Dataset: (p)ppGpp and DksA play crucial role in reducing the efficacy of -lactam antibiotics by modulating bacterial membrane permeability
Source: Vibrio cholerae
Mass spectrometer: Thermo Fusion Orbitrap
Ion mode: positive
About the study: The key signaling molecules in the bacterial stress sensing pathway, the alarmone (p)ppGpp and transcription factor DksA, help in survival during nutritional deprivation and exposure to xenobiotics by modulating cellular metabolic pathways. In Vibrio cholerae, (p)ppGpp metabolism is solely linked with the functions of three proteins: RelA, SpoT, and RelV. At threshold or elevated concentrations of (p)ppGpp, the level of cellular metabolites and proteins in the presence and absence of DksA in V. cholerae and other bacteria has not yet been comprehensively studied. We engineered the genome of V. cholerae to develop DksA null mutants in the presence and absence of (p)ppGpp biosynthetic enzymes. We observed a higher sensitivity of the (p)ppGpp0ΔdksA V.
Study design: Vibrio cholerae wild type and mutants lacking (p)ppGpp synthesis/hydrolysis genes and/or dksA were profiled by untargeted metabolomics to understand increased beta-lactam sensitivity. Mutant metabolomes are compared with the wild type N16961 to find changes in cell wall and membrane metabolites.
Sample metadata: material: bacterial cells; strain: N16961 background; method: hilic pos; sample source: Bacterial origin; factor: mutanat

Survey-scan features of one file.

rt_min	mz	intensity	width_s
5.94	318.166	2.7e4	16
5.94	223.119	2.7e4	16
5.94	299.100	2.4e4	14
5.94	324.827	2.0e4	11
5.94	337.056	2.0e4	9
5.94	373.208	1.6e4	9
5.94	751.376	1.6e4	11
5.94	163.071	1.2e4	9
5.94	250.165	1.1e4	9
5.94	810.133	1.1e4	7
5.94	394.965	9.8e3	7
5.94	389.203	8.7e3	11
5.94	248.186	8.4e3	9
5.94	470.694	6.2e3	9
5.94	454.720	6.0e3	11
5.94	321.082	6.0e3	7
5.97	355.011	5.7e4	11
5.97	139.098	5.4e4	7
5.97	194.967	5.2e4	7
5.97	344.091	3.4e4	9
5.97	246.108	3.1e4	11
5.97	357.008	2.7e4	9
5.97	473.254	2.4e4	11
5.97	392.968	2.0e4	9
5.97	359.007	1.8e4	9
5.97	212.939	1.8e4	7
5.97	390.988	1.5e4	7
5.97	285.048	1.4e4	9
5.97	361.172	1.1e4	14
5.97	446.225	7.5e3	9
5.97	248.124	7.4e3	7
5.97	115.075	7.1e3	170
5.97	869.952	5.5e3	7
6.00	923.461	5.7e4	7
6.00	423.235	4.0e4	7
6.00	220.082	3.9e4	12
6.00	376.102	3.1e4	16
6.00	635.991	2.7e4	7
6.00	401.061	2.6e4	7
6.00	117.102	2.4e4	5
6.00	375.188	2.2e4	12
6.00	256.069	1.8e4	14
6.00	334.161	1.4e4	19
6.00	218.113	1.4e4	18
6.00	494.272	1.2e4	7
6.03	598.035	8.7e4	9
6.03	446.937	7.9e4	9
6.03	355.051	6.8e4	9
6.03	923.711	6.7e4	7
6.03	422.106	4.2e4	7
6.03	250.092	3.3e4	11
6.03	923.210	3.3e4	9
6.03	307.044	3.3e4	11
6.03	192.024	3.0e4	11
6.03	258.038	2.9e4	9
6.03	193.082	2.9e4	9
6.03	227.034	2.9e4	11
6.03	384.188	2.8e4	11
6.03	413.143	2.4e4	5
6.03	380.112	2.3e4	7
6.03	358.197	2.2e4	9
6.03	251.070	2.2e4	5
6.03	288.155	1.9e4	12
6.03	356.122	1.9e4	9
6.03	430.230	1.5e4	7
6.03	582.061	1.5e4	7
6.03	286.080	1.2e4	7
6.03	320.145	1.2e4	12
6.06	104.107	8.5e4	9
6.06	630.071	8.1e4	7
6.06	480.114	8.0e4	9
6.06	757.265	7.4e4	7
6.06	189.123	7.2e4	9
6.06	148.166	7.1e4	9
6.06	359.265	6.8e4	9
6.06	333.061	6.1e4	9
6.06	333.070	4.9e4	9
6.06	469.277	4.7e4	25
6.06	147.954	4.4e4	9
6.06	164.092	3.1e4	16
6.06	290.135	2.9e4	9
6.06	117.066	2.8e4	7
6.06	313.091	2.0e4	14
6.06	375.115	2.0e4	7
6.06	130.032	2.0e4	7
6.06	590.090	1.9e4	9
6.06	267.134	1.8e4	7
6.06	322.055	1.8e4	11
6.06	192.159	1.6e4	16
6.06	328.091	1.6e4	9
6.06	316.150	1.6e4	14
6.06	194.139	1.5e4	9
6.06	495.068	1.4e4	12
6.06	259.227	1.3e4	142
6.06	139.148	1.2e4	65
6.08	662.913	7.1e4	9
6.08	344.182	6.2e4	9
6.08	85.029	5.4e4	9
6.08	291.217	4.7e4	341
6.08	406.075	3.5e4	7
6.08	131.047	3.5e4	7
6.08	206.102	3.4e4	7
6.08	207.098	3.0e4	11
6.08	213.098	3.0e4	7
6.08	422.036	2.7e4	11
6.08	134.081	2.3e4	18
6.08	296.977	1.7e4	9
6.08	222.112	1.4e4	44
6.08	206.067	1.4e4	140
6.08	71.086	1.4e4	96
6.08	723.955	1.1e4	7
6.11	405.010	7.9e4	7
6.11	148.077	7.5e4	11
6.11	691.102	6.9e4	7
6.11	148.043	6.9e4	11
6.11	595.824	6.8e4	7
6.11	300.059	5.7e4	7
6.11	200.176	5.4e4	9
6.11	157.061	4.6e4	7
6.11	315.109	4.3e4	11
6.11	352.090	4.2e4	7
6.11	595.320	4.1e4	7
6.11	262.103	3.9e4	7
6.11	162.112	3.8e4	12
6.11	327.107	3.7e4	7
6.11	213.027	3.5e4	7
6.11	330.166	3.3e4	7
6.11	714.858	3.2e4	5
6.11	146.081	2.9e4	14
6.11	872.393	2.8e4	7
6.11	132.077	2.7e4	7
6.11	194.102	1.5e4	26
6.11	306.075	1.2e4	11
6.11	151.097	1.2e4	81
6.14	472.096	7.8e4	7
6.14	386.026	7.5e4	11
6.14	677.841	7.1e4	7
6.14	314.075	7.1e4	7
6.14	365.105	6.7e4	5
6.14	246.917	6.5e4	11
6.14	620.100	6.2e4	11
6.14	213.123	5.9e4	19
6.14	134.045	5.8e4	11
6.14	291.155	5.1e4	7
6.14	74.060	4.7e4	60
6.14	598.835	4.3e4	7
6.14	737.320	3.3e4	7
6.14	304.150	3.2e4	11
6.14	320.074	2.6e4	7
6.14	257.075	2.5e4	7
6.14	689.121	2.4e4	9
6.14	230.943	2.3e4	9
6.14	266.088	1.7e4	9
6.14	270.145	1.2e4	7
6.14	169.134	1.1e4	126
6.17	306.130	8.7e4	9
6.17	331.054	7.8e4	7
6.17	449.117	7.0e4	7
6.17	257.186	6.9e4	7
6.17	382.172	6.8e4	9
6.17	344.086	4.4e4	7
6.17	248.933	3.5e4	11
6.17	378.080	3.0e4	9
6.17	158.081	2.5e4	16
6.17	210.977	2.5e4	9
6.17	349.068	2.1e4	9
6.17	476.936	1.9e4	7
6.17	362.999	1.8e4	9
6.17	205.082	1.7e4	11
6.17	556.025	1.6e4	14
6.17	666.283	1.5e4	7
6.17	340.081	1.5e4	7
6.17	428.037	1.3e4	34
6.20	268.982	6.8e4	12
6.20	640.045	5.5e4	9
6.20	716.263	4.6e4	5
6.20	129.066	4.4e4	9
6.20	146.092	4.4e4	9
6.20	324.045	2.8e4	9
6.20	331.045	2.5e4	9
6.20	257.053	2.4e4	14
6.20	621.842	2.3e4	7
6.20	263.087	2.2e4	5
6.20	887.127	2.1e4	9
6.20	232.959	1.2e4	11
6.20	70.065	9.9e3	21
6.20	342.070	9.5e3	7
6.23	186.076	8.2e4	11
6.23	288.203	6.9e4	7
6.23	204.009	5.1e4	7
6.23	306.938	4.7e4	11
6.23	138.055	4.2e4	11
6.23	231.026	4.0e4	11
6.23	302.064	3.8e4	9
6.23	377.975	2.5e4	9
6.23	76.039	2.2e4	7
6.23	184.144	1.9e4	14
6.23	290.964	1.8e4	11
6.23	168.066	1.8e4	7
6.23	253.008	1.6e4	11
